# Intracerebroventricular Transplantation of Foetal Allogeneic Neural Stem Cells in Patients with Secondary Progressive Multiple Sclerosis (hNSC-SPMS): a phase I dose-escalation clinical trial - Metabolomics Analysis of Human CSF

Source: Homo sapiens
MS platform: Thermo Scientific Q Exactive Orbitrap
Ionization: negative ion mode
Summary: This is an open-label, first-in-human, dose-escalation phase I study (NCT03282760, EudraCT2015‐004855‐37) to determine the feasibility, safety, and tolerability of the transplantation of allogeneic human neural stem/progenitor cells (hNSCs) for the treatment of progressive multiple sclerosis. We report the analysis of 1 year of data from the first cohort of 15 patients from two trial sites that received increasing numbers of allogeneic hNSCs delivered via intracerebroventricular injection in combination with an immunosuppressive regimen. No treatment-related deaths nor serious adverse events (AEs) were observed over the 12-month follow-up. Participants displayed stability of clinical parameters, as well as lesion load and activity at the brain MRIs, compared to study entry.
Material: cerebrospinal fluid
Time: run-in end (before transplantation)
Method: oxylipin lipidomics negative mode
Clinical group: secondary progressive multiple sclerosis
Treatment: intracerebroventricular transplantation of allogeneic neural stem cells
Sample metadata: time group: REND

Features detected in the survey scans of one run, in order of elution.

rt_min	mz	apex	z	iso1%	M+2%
4.47	154.9463	4.1e4	-	-	-
4.48	388.2708	2.7e5	-	-	-
4.48	388.2846	2.2e5	1	41	-
4.48	701.2521	2.1e5	1	59	40
4.48	457.0508	1.4e5	1	38	-
4.48	103.0386	1.3e5	-	-	-
4.48	434.1293	1.2e5	-	-	-
4.48	488.1076	1.2e5	1	43	-
4.48	487.0536	1.1e5	-	-	-
4.48	388.8594	8.3e4	-	-	-
4.48	369.1268	6.6e4	-	-	-
4.48	565.0175	5.9e4	-	-	-
4.48	343.0516	5.5e4	-	-	-
4.48	421.0310	5.0e4	-	-	-
4.48	405.0882	4.9e4	-	-	-
4.48	474.0939	4.8e4	-	-	-
4.48	534.9656	4.4e4	-	-	-
4.48	125.0343	3.1e4	-	-	-
4.48	433.0122	1.2e5	-	-	-
4.48	390.2658	8.9e4	-	-	-
4.48	501.0510	8.7e4	-	-	-
4.48	469.0433	8.6e4	-	-	-
4.48	530.0034	7.5e4	-	-	-
4.48	358.0143	7.1e4	-	-	-
4.48	102.9554	6.5e4	-	-	-
4.48	431.1234	6.4e4	-	-	-
4.48	128.0340	4.3e4	-	-	-
4.48	127.0373	3.4e4	-	-	-
4.49	493.0703	8.2e4	-	-	-
4.49	137.0263	8.1e4	-	-	-
4.49	569.0667	8.0e4	-	-	-
4.49	443.0122	6.0e4	-	-	-
4.49	583.0278	4.8e4	-	-	-
4.49	215.0092	3.8e4	-	-	-
4.50	379.1558	2.4e5	-	-	-
4.50	447.0815	4.0e4	-	-	-
4.50	114.9327	3.7e4	-	-	-
4.50	658.1579	3.3e4	-	-	-
4.50	353.2005	2.6e5	1	16	-
4.50	523.0612	2.1e5	1	36	32
